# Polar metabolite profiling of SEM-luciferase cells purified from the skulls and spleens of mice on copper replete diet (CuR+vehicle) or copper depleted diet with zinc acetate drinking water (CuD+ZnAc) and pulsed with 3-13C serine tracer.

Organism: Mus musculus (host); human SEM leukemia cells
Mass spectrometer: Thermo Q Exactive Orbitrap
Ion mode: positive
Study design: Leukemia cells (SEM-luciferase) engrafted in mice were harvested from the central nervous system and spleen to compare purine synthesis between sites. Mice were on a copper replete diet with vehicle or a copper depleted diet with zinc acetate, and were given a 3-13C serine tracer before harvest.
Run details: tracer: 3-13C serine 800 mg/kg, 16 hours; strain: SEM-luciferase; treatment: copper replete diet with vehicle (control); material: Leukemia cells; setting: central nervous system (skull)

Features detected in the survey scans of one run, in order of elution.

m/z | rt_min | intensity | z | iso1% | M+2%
282.123 | 12.70 | 8.2e4 | - | - | -
161.164 | 12.72 | 8.1e4 | - | - | -
308.079 | 12.72 | 7.5e4 | - | - | -
186.112 | 12.72 | 7.4e4 | - | - | -
216.156 | 12.72 | 7.4e4 | - | - | -
618.165 | 12.72 | 7.2e4 | - | - | -
120.044 | 12.72 | 7.1e4 | - | - | -
134.100 | 12.74 | 1.3e5 | - | - | -
545.930 | 12.74 | 1.2e5 | - | - | -
234.144 | 12.74 | 8.0e4 | - | - | -
171.076 | 12.76 | 7.7e4 | - | - | -
390.939 | 12.78 | 1.6e5 | - | - | -
119.085 | 12.78 | 1.6e5 | - | - | -
240.191 | 12.78 | 7.6e4 | - | - | -
250.032 | 12.80 | 6.8e5 | 1 | 12 | -
137.070 | 12.80 | 3.1e5 | - | - | -
562.960 | 12.80 | 1.2e5 | - | - | -
404.987 | 12.82 | 2.9e5 | - | - | -
598.033 | 12.82 | 2.7e5 | 1 | 22 | -
255.091 | 12.82 | 9.7e4 | - | - | -
545.948 | 12.84 | 7.1e5 | 1 | 17 | -
563.944 | 12.84 | 4.3e5 | 1 | 22 | 17
586.959 | 12.84 | 2.5e5 | 1 | 32 | -
364.049 | 12.84 | 1.8e5 | - | - | -
347.056 | 12.84 | 1.4e5 | - | - | -
546.934 | 12.84 | 8.8e4 | - | - | -
602.989 | 12.84 | 8.3e4 | - | - | -
124.075 | 12.84 | 8.2e4 | - | - | -
422.013 | 12.84 | 8.2e4 | - | - | -
189.134 | 12.86 | 4.6e5 | - | - | -
444.006 | 12.86 | 3.6e5 | - | - | -
152.056 | 12.86 | 2.5e5 | - | - | -
567.930 | 12.86 | 2.3e5 | - | - | -
604.970 | 12.86 | 1.4e5 | - | - | -
156.174 | 12.88 | 8.1e4 | - | - | -
712.044 | 12.90 | 1.5e5 | - | - | -
371.003 | 12.92 | 3.8e5 | 1 | 15 | -
331.015 | 12.92 | 2.1e5 | - | - | -
307.065 | 12.92 | 1.5e5 | - | - | -
119.085 | 12.94 | 1.7e5 | - | - | -
392.984 | 12.94 | 1.1e5 | - | - | -
386.143 | 12.94 | 9.3e4 | - | - | -
712.330 | 12.99 | 9.7e4 | - | - | -
710.618 | 12.99 | 9.0e4 | - | - | -
330.250 | 12.99 | 7.5e4 | - | - | -
618.040 | 13.03 | 1.3e5 | - | - | -
380.318 | 13.03 | 8.5e4 | - | - | -
456.058 | 13.05 | 1.9e5 | - | - | -
144.101 | 13.07 | 9.2e4 | - | - | -
477.034 | 13.11 | 2.2e5 | - | - | -
85.076 | 13.11 | 8.1e4 | - | - | -
440.918 | 13.21 | 7.3e4 | - | - | -
382.111 | 13.23 | 1.6e5 | - | - | -
382.323 | 13.23 | 7.2e4 | - | - | -
164.920 | 13.29 | 2.4e5 | - | - | -
234.978 | 13.29 | 1.2e5 | - | - | -
118.081 | 13.29 | 9.8e4 | - | - | -
262.880 | 13.29 | 8.7e4 | - | - | -
164.929 | 13.31 | 1.1e5 | - | - | -
241.150 | 13.31 | 7.6e4 | - | - | -
118.082 | 13.33 | 1.0e5 | - | - | -
180.894 | 13.35 | 7.3e4 | - | - | -
164.007 | 13.37 | 8.0e4 | - | - | -
169.133 | 13.41 | 8.3e4 | - | - | -
347.056 | 13.43 | 1.1e5 | - | - | -
198.000 | 13.43 | 7.3e4 | - | - | -
162.008 | 13.45 | 1.4e5 | - | - | -
197.016 | 13.45 | 8.9e4 | - | - | -
370.149 | 13.45 | 8.7e4 | - | - | -
181.033 | 13.45 | 7.2e4 | - | - | -
118.082 | 13.46 | 1.1e5 | - | - | -
312.264 | 13.48 | 9.1e4 | - | - | -
254.102 | 13.50 | 1.1e5 | - | - | -
419.059 | 13.52 | 1.9e5 | - | - | -
325.146 | 13.52 | 9.8e4 | - | - | -
160.075 | 13.52 | 9.5e4 | - | - | -
618.040 | 13.52 | 8.3e4 | - | - | -
429.264 | 13.54 | 3.2e5 | 1 | 20 | -
119.085 | 13.54 | 1.9e5 | - | - | -
463.045 | 13.54 | 7.6e4 | - | - | -
356.263 | 13.54 | 7.5e4 | - | - | -
163.075 | 13.54 | 7.2e4 | - | - | -
246.175 | 13.56 | 7.6e5 | - | - | -
463.978 | 13.56 | 2.1e5 | - | - | -
380.111 | 13.58 | 4.3e5 | - | - | -
449.311 | 13.58 | 1.7e5 | - | - | -
244.148 | 13.58 | 7.8e4 | - | - | -
276.062 | 13.60 | 7.5e5 | 1 | 14 | -
366.022 | 13.60 | 7.0e5 | 1 | 15 | -
194.044 | 13.60 | 6.0e5 | - | - | -
212.053 | 13.60 | 5.3e5 | - | - | -
286.046 | 13.60 | 4.7e5 | 1 | 19 | -
258.053 | 13.60 | 4.2e5 | - | - | -
388.003 | 13.60 | 2.3e5 | - | - | -
240.046 | 13.60 | 1.6e5 | - | - | -
687.076 | 13.60 | 1.5e5 | - | - | -
166.049 | 13.60 | 1.2e5 | - | - | -
381.995 | 13.60 | 1.2e5 | - | - | -
152.034 | 13.60 | 9.2e4 | - | - | -
176.033 | 13.60 | 8.9e4 | - | - | -
415.251 | 13.60 | 8.6e4 | - | - | -
409.982 | 13.60 | 8.1e4 | - | - | -
184.132 | 13.60 | 8.0e4 | - | - | -
138.018 | 13.60 | 7.7e4 | - | - | -
150.054 | 13.60 | 7.6e4 | - | - | -
468.153 | 13.62 | 2.9e5 | - | - | -
258.102 | 13.62 | 2.1e5 | - | - | -
156.028 | 13.64 | 7.5e4 | - | - | -
224.125 | 13.66 | 7.6e4 | - | - | -
247.178 | 13.68 | 9.7e4 | - | - | -
468.360 | 13.68 | 9.3e4 | - | - | -
481.053 | 13.68 | 7.1e4 | - | - | -
710.476 | 13.70 | 7.9e4 | - | - | -
828.393 | 13.74 | 9.4e4 | - | - | -
84.080 | 13.76 | 5.5e5 | - | - | -
857.441 | 13.76 | 1.6e5 | - | - | -
257.227 | 13.76 | 1.5e5 | - | - | -
147.106 | 13.76 | 9.8e4 | - | - | -
424.341 | 13.76 | 8.4e4 | - | - | -
129.102 | 13.78 | 2.9e5 | - | - | -
779.852 | 13.78 | 2.3e5 | - | - | -
148.109 | 13.78 | 1.6e5 | - | - | -
136.099 | 13.78 | 9.9e4 | - | - | -
368.079 | 13.78 | 8.7e4 | - | - | -
477.340 | 13.78 | 7.5e4 | - | - | -
714.860 | 13.80 | 3.5e5 | - | - | -
169.094 | 13.80 | 3.0e5 | - | - | -
714.360 | 13.80 | 1.9e5 | - | - | -
154.123 | 13.80 | 1.7e5 | - | - | -
857.240 | 13.80 | 1.5e5 | - | - | -
621.160 | 13.80 | 1.1e5 | - | - | -
231.065 | 13.80 | 9.3e4 | - | - | -
289.034 | 13.80 | 8.8e4 | - | - | -
712.329 | 13.80 | 7.2e4 | - | - | -
191.076 | 13.82 | 4.3e5 | - | - | -
119.085 | 13.82 | 1.8e5 | - | - | -
191.102 | 13.82 | 1.5e5 | - | - | -
779.943 | 13.82 | 1.0e5 | - | - | -
166.097 | 13.82 | 8.0e4 | - | - | -
714.693 | 13.84 | 5.7e5 | - | - | -
714.610 | 13.84 | 5.3e5 | - | - | -
714.443 | 13.84 | 3.7e5 | 3 | 158 | -
117.113 | 13.84 | 1.5e5 | - | - | -
147.106 | 13.84 | 1.2e5 | - | - | -
118.081 | 13.84 | 9.4e4 | - | - | -
779.579 | 13.85 | 3.5e5 | - | - | -
659.636 | 13.85 | 1.2e5 | - | - | -
399.123 | 13.85 | 1.1e5 | - | - | -
90.094 | 13.85 | 8.0e4 | - | - | -
714.526 | 13.87 | 4.5e5 | 2 | 52 | -
199.090 | 13.87 | 7.8e4 | - | - | -
714.944 | 13.89 | 3.3e5 | - | - | -
659.791 | 13.89 | 9.6e4 | - | - | -
857.541 | 13.91 | 1.5e5 | - | - | -
349.024 | 13.91 | 9.1e4 | - | - | -
600.966 | 13.93 | 7.9e4 | - | - | -
779.487 | 13.95 | 3.2e5 | - | - | -
779.396 | 13.95 | 2.5e5 | - | - | -
779.214 | 13.95 | 8.1e4 | - | - | -
779.305 | 13.97 | 1.8e5 | - | - | -
179.034 | 13.97 | 1.5e5 | - | - | -
857.341 | 13.97 | 1.4e5 | - | - | -
181.033 | 13.97 | 9.3e4 | - | - | -
857.139 | 13.97 | 8.8e4 | - | - | -
172.096 | 13.99 | 7.5e4 | - | - | -
779.760 | 14.01 | 2.6e5 | - | - | -
371.003 | 14.01 | 1.2e5 | - | - | -
366.048 | 14.03 | 3.4e5 | 1 | 18 | -
779.670 | 14.03 | 2.6e5 | - | - | -
709.614 | 14.05 | 8.7e4 | - | - | -
617.915 | 14.07 | 7.3e4 | - | - | -
779.943 | 14.13 | 7.5e4 | - | - | -
119.085 | 14.15 | 1.7e5 | - | - | -
659.868 | 14.15 | 1.3e5 | - | - | -
175.108 | 14.17 | 1.6e5 | - | - | -
188.211 | 14.21 | 1.0e5 | - | - | -
621.661 | 14.25 | 8.5e4 | - | - | -
258.162 | 14.27 | 7.7e4 | - | - | -
189.172 | 14.27 | 7.1e4 | - | - | -
158.092 | 14.28 | 4.3e5 | - | - | -
533.354 | 14.28 | 9.6e4 | - | - | -
144.174 | 14.28 | 7.7e4 | - | - | -
175.112 | 14.30 | 2.9e5 | - | - | -
714.358 | 14.30 | 9.5e4 | - | - | -
282.123 | 14.30 | 7.1e4 | - | - | -
428.011 | 14.32 | 2.7e5 | 1 | 25 | -
207.107 | 14.32 | 1.6e5 | - | - | -
184.129 | 14.34 | 3.2e5 | - | - | -
138.105 | 14.34 | 2.3e5 | - | - | -
827.891 | 14.34 | 1.5e5 | 2 | 54 | -
185.118 | 14.34 | 1.5e5 | - | - | -
614.450 | 14.34 | 1.2e5 | - | - | -
197.100 | 14.36 | 3.9e5 | - | - | -
130.097 | 14.36 | 2.4e5 | - | - | -
219.080 | 14.36 | 1.4e5 | - | - | -
167.103 | 14.36 | 1.4e5 | - | - | -
122.084 | 14.36 | 1.2e5 | - | - | -
219.106 | 14.36 | 8.7e4 | - | - | -
184.123 | 14.38 | 8.5e5 | - | - | -
176.116 | 14.38 | 6.8e5 | - | - | -
